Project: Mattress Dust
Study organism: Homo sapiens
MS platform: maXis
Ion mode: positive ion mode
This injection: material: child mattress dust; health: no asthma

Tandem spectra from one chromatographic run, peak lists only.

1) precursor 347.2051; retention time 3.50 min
143.0899	5
202.1041	14
216.1250	5
228.1264	5
347.2045	100

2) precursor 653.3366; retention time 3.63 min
653.3362	100

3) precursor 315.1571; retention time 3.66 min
100.9903	21
139.0522	37
145.0176	48
163.0276	28
183.0768	33
189.0438	58
205.0887	22
207.0538	40
233.0688	73
251.0795	46
271.1296	33
277.0958	75
293.1433	56
315.1576	100

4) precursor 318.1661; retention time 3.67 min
132.0807	100
233.0687	93

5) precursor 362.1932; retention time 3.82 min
133.0859	7
144.0773	3
145.0165	8
177.1098	6
189.0402	7
218.1014	4
233.0664	6
251.0825	3
277.0952	4
337.6684	5
359.1722	4
359.6848	10
360.1854	7
362.1916	100

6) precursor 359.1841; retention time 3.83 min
145.0165	18
163.0276	21
177.1101	24
183.0753	21
189.0443	27
207.0522	17
216.1182	16
218.1006	21
233.0701	52
251.0781	21
277.0945	30
303.1138	18
337.1715	25
359.1834	100

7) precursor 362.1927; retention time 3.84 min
133.0840	15
145.0161	19
278.1045	15
359.6855	13
360.1936	21
362.1915	100

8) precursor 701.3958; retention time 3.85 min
701.2377	1
701.3923	100

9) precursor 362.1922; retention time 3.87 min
361.2194	100
362.1884	66
362.2201	34

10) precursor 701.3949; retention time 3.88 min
701.3920	100

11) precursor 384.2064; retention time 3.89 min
133.0864	4
144.0744	2
145.0170	2
161.0640	2
177.1161	2
199.0956	1
227.0994	2
234.0757	1
359.6775	2
360.1836	2
361.1747	2
381.6958	2
382.1946	1
384.2048	100

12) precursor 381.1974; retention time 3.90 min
133.0868	15
174.0699	13
177.1129	19
189.0410	18
196.0839	16
207.0521	12
218.0974	21
227.0616	17
233.0673	24
245.0690	14
263.0787	19
277.0960	22
359.1855	17
381.1954	100

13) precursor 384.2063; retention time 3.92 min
177.1129	6
209.0480	9
227.0586	8
245.0681	24
263.0823	6
382.2143	15
384.2042	100

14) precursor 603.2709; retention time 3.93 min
103.0732	3
209.0443	2
227.0594	37
228.0635	5
233.0705	2
245.0699	49
246.0726	5
263.0794	40
264.0873	8
397.1465	3
415.1648	100
416.1668	22
417.1687	4
433.1757	3

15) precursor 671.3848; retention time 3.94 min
669.3558	2
671.3821	100

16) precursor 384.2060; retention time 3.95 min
124.0818	16
133.0882	16
177.1138	22
209.0476	19
227.0624	23
245.0720	49
263.0836	22
381.6973	15
382.2189	17
384.2060	100

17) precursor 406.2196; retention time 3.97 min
133.0871	2
145.0194	2
189.0446	2
233.0691	2
234.0704	2
277.0975	5
279.1051	2
403.2029	2
403.7101	4
404.2115	3
406.2177	100

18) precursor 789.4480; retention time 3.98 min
789.4419	100

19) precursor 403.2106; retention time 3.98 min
133.0854	14
144.0744	25
163.0299	15
177.1112	14
196.0846	19
207.0551	18
218.0995	19
233.0682	33
240.1102	14
262.1273	19
277.0992	16
321.1172	15
381.1967	19
403.2083	100

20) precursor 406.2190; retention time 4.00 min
133.0887	6
177.1102	5
370.2012	6
406.2175	100

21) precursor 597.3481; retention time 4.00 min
595.2178	3
597.3453	100

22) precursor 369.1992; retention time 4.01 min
231.0947	19
369.1976	100

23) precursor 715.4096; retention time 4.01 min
400.2011	5
713.3860	4
715.4089	100

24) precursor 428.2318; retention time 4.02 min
133.0856	4
144.0765	1
177.1111	2
196.0795	1
221.1308	1
233.0681	1
240.1093	1
251.0771	1
277.0938	2
322.1250	2
425.2184	1
425.7224	4
426.2243	3
428.2316	100

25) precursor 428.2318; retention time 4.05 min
202.1049	5
251.0757	2
262.1255	3
425.2204	6
425.7224	4
426.2185	5
428.2307	100

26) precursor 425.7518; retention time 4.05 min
133.0850	91
144.0776	70
145.0494	93
177.1129	63
189.0436	70
202.1071	100
218.0970	56
233.0682	77
277.0951	64
306.1505	58
384.7276	66

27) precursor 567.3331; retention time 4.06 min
565.2929	4
567.3337	100

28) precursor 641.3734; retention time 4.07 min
641.3726	100

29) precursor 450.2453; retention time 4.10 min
133.0858	2
144.0740	3
145.0186	2
177.1109	3
221.1371	1
277.0941	2
425.2271	2
426.2243	1
447.2364	3
447.7345	3
448.2340	2
448.7431	2
450.2443	100

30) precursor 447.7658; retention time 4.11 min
133.0855	90
144.0803	60
177.1125	81
189.0434	53
233.0699	100
240.1121	86
251.0785	50
425.7197	52
